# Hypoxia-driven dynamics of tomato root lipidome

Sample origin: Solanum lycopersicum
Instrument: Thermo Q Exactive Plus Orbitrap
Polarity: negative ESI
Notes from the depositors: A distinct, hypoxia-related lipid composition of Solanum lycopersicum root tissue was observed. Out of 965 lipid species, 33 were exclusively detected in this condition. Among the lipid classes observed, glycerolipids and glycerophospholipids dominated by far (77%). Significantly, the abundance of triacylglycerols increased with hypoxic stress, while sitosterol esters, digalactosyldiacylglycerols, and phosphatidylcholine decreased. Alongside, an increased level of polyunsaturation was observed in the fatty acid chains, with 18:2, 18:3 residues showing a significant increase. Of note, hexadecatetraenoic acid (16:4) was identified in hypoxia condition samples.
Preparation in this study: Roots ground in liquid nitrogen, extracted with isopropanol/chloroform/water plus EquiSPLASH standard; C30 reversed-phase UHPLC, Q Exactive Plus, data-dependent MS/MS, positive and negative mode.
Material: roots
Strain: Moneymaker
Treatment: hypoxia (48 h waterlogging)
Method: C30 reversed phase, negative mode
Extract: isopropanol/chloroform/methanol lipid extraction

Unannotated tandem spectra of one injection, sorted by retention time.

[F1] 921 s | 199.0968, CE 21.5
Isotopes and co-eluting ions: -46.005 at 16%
strong (>30%): 199.0968 156.8943 155.1065
medium (5-30%): 155.0704 154.9311 137.0961 110.9412 96.9247 96.1045

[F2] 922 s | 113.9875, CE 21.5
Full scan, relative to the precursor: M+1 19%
strong (>30%): 69.9976 68.9942
medium (5-30%): 113.9875 97.9300
weak (<5%): 94.9720 83.9200 63.0934 57.0328

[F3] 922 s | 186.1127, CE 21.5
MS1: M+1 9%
strong (>30%): 186.1126 125.0958
medium (5-30%): 158.8922 142.8969
weak (<5%): 169.0876 156.8162 123.9585 78.1009

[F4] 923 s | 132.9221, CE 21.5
strong (>30%): 115.9193
medium (5-30%): 132.9221 100.9320
weak (<5%): 116.9193 97.1194 70.8940

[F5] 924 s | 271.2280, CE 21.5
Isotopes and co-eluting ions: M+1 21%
strong (>30%): 271.2277
weak (<5%): 176.9173

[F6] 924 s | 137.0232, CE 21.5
strong (>30%): 137.0235 93.0330
medium (5-30%): 76.0403

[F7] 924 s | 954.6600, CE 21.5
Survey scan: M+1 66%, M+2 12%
strong (>30%): 736.4927 279.2329 277.2173
weak (<5%): 737.4894 681.9619 578.6101 558.1944 476.2769 474.2639

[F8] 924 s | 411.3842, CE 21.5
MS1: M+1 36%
strong (>30%): 411.3842
medium (5-30%): 69.0191 69.0149
weak (<5%): 378.7719 364.1180 335.8994 274.1403 147.8142 88.8614 86.1017

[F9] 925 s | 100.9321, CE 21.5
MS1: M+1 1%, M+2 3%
strong (>30%): 100.9321 100.9245 99.9243
weak (<5%): 101.0228

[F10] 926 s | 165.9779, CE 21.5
strong (>30%): 165.9779
weak (<5%): 158.8221 105.8732

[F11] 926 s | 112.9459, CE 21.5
strong (>30%): 68.9942
weak (<5%): 59.0487

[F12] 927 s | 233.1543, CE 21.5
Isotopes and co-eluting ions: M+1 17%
strong (>30%): 233.1540
weak (<5%): 201.0269 188.9417 159.0646 139.0290 111.1242 97.0642 83.0488 73.0836

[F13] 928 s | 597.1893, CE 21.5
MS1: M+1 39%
strong (>30%): 158.9744 115.9194
medium (5-30%): 366.7449 357.3015 272.9998 261.8852 236.7469 112.9839 100.9322 59.9701
weak (<5%): 77.1023

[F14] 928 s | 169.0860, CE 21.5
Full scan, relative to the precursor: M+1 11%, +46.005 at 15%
strong (>30%): 169.0860 125.0957
medium (5-30%): 125.0592 97.0643
weak (<5%): 156.9893 110.9068 97.1096 93.9169 71.0487 69.0330

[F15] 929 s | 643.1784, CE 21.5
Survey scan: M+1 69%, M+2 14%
strong (>30%): 158.9745 115.9196
medium (5-30%): 633.1048 448.7407 444.9303 251.2034 208.1630 200.0619 145.1061 100.9320 87.1199 59.0793

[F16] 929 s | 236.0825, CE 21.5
strong (>30%): 178.0399 176.0243 91.9298
medium (5-30%): 236.0833 174.0083 145.1639 103.9187 67.9840 53.0170

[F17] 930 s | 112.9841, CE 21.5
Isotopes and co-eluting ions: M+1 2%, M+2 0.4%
strong (>30%): 68.9942
medium (5-30%): 112.9841
weak (<5%): 59.0487

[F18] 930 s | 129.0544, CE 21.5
strong (>30%): 129.0543 99.9243 85.0282 71.0914 71.0871
medium (5-30%): 103.1214 101.0232 86.0595

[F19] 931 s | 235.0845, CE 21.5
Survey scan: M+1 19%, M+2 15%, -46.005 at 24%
strong (>30%): 178.0402 146.9586 145.0159 106.9272 90.9320
medium (5-30%): 202.9380 195.8361 190.9282 176.0241 145.9311 89.9242 84.0728 68.0664 59.9927

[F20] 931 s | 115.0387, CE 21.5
strong (>30%): 99.9243 68.9942
medium (5-30%): 115.0388 97.9297
weak (<5%): 95.1335 53.0147

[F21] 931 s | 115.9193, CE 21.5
strong (>30%): 115.9193
medium (5-30%): 99.9243

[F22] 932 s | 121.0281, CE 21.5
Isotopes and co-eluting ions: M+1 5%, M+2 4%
strong (>30%): 121.0281
medium (5-30%): 94.0283 70.8358
weak (<5%): 103.0266 70.8316 58.5419

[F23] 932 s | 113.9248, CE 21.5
strong (>30%): 113.9248 69.9976 68.9942
medium (5-30%): 97.9298
weak (<5%): 105.8607 89.0172 72.8939 70.0283 59.0485 57.0331

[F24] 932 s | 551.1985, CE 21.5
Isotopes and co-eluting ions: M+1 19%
strong (>30%): 112.9842
medium (5-30%): 68.9941
weak (<5%): 505.7304 363.2089

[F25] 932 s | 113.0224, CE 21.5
strong (>30%): 68.9942
weak (<5%): 59.0488

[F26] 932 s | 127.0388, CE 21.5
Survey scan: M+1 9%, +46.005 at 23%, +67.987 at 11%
strong (>30%): 127.0388 83.0485 70.0825 70.0781

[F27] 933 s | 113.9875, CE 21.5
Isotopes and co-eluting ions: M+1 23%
strong (>30%): 69.9976 68.9942
medium (5-30%): 113.9874 97.9296
weak (<5%): 71.0120 70.0283 59.0484 57.0330

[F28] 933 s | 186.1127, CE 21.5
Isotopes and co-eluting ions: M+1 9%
strong (>30%): 186.1126 125.0958
medium (5-30%): 158.8921
weak (<5%): 169.0849 142.8968 121.1496 79.9261

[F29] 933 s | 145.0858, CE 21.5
strong (>30%): 115.9193 100.9321
medium (5-30%): 145.0858 116.9195 101.0593 99.9243 99.0801 83.0487
weak (<5%): 123.9598 116.9272 101.9328

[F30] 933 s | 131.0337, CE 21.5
strong (>30%): 113.9248 87.0436 85.0644
medium (5-30%): 131.0343 113.9319 99.9244 80.9062 76.9320 64.0459

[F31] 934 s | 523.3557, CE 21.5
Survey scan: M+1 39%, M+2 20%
strong (>30%): 523.3553
medium (5-30%): 70.9892
weak (<5%): 366.9677 322.1832 237.0229 221.7840 117.9652 93.0518 67.9083

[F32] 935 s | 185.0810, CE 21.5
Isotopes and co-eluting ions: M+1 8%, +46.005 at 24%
strong (>30%): 185.0813 156.8938 141.0907 125.0960
medium (5-30%): 167.0707 158.8104 140.8985 138.8887 123.9104 123.0797 78.0229 59.0123

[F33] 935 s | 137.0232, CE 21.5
strong (>30%): 137.0230 93.0329
medium (5-30%): 108.0204 52.9274

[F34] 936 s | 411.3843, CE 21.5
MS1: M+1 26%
strong (>30%): 411.3842
weak (<5%): 71.1946

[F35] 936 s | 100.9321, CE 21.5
strong (>30%): 100.9321
weak (<5%): 84.9294 57.0327 57.0028

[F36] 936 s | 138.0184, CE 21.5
strong (>30%): 138.0184
medium (5-30%): 108.0203 70.2832
weak (<5%): 111.0076 100.5211 91.3886 70.6326

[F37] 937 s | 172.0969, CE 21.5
strong (>30%): 172.0964 111.0801
medium (5-30%): 136.9734 128.0785 84.9831

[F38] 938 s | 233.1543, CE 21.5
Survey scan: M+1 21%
strong (>30%): 233.1541
weak (<5%): 188.9410 159.0649 142.1012 100.0821 97.0643 83.0488 74.9061 70.9357

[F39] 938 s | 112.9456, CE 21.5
strong (>30%): 68.9942
weak (<5%): 59.0487

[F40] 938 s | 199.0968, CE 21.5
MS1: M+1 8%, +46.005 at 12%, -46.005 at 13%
strong (>30%): 199.0964 155.1064
medium (5-30%): 182.1476 156.8938 144.9901 137.0959 127.1112 96.9248 70.8784 55.0476

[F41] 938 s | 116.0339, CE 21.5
strong (>30%): 99.9243
medium (5-30%): 116.0335 98.0233 73.0279
weak (<5%): 100.9244 72.0438

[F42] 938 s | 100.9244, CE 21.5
strong (>30%): 100.9245
medium (5-30%): 70.9337

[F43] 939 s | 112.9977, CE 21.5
strong (>30%): 68.9942
weak (<5%): 59.0487 57.0331

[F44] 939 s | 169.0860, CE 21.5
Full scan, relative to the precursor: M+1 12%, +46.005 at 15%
strong (>30%): 169.0859 125.0957
medium (5-30%): 125.0594 123.0803 97.0639 71.0485

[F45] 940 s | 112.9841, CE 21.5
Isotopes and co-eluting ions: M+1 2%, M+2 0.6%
strong (>30%): 68.9942
medium (5-30%): 112.9842
weak (<5%): 59.0488

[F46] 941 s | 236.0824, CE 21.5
strong (>30%): 178.0400 176.0239 91.9299
medium (5-30%): 236.0840 214.8620 177.9883 177.9140 174.0084 151.0609 116.0860 107.9250 103.9186

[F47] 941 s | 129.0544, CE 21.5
strong (>30%): 129.0545 101.0229 85.0278 84.9836

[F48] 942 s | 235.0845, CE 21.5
strong (>30%): 146.9585 145.0156 128.9846 102.9321 90.9321
medium (5-30%): 196.8383 130.9963 106.9268 103.9184 53.0145

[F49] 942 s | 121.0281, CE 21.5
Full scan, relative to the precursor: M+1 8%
strong (>30%): 121.0281
medium (5-30%): 94.0284 70.4318 70.4274
weak (<5%): 113.5370 103.9272 100.4707 52.4731

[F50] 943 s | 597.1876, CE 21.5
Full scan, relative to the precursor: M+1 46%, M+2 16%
strong (>30%): 158.9743 115.9193
medium (5-30%): 550.5180 112.9840 100.9321
weak (<5%): 438.8511 335.9146 271.9417 167.0066 144.8739 109.9340 82.8663

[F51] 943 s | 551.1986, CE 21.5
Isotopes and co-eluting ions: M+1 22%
strong (>30%): 112.9842
medium (5-30%): 70.9335 68.9942
weak (<5%): 530.6209 517.8934 474.4662 229.7681 201.8158 165.8645 70.9300

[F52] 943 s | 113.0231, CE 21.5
strong (>30%): 68.9942
weak (<5%): 59.0487

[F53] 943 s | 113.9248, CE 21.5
strong (>30%): 113.9248 69.9976 68.9942
medium (5-30%): 97.9298
weak (<5%): 70.0284 59.0487 57.0330

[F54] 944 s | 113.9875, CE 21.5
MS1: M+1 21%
strong (>30%): 69.9976 68.9942
medium (5-30%): 113.9875 97.9296
weak (<5%): 70.0284 59.0486 57.0331

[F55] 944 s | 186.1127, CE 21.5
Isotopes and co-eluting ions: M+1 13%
strong (>30%): 186.1126 125.0958
medium (5-30%): 158.8922
weak (<5%): 142.8964 142.0936 98.8954

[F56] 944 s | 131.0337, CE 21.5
strong (>30%): 131.0337 113.9248 99.9242 87.0438 85.0643
medium (5-30%): 113.0591 59.9812 59.0122

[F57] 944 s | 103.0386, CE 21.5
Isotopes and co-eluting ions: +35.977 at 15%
strong (>30%): 57.0330
medium (5-30%): 103.0387 100.9245 64.9437 59.0487

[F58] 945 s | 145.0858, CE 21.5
strong (>30%): 115.9193 100.9322
medium (5-30%): 145.0856 116.9194 101.9323 101.0593 99.9241 99.0799 83.0487
weak (<5%): 116.9273 72.9006

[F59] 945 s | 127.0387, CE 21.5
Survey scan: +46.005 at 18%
strong (>30%): 127.0385 98.0463 83.0486
medium (5-30%): 64.9469

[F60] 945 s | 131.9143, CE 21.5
strong (>30%): 115.9193
medium (5-30%): 100.9320 99.9244
weak (<5%): 78.1085 55.0235 53.0159
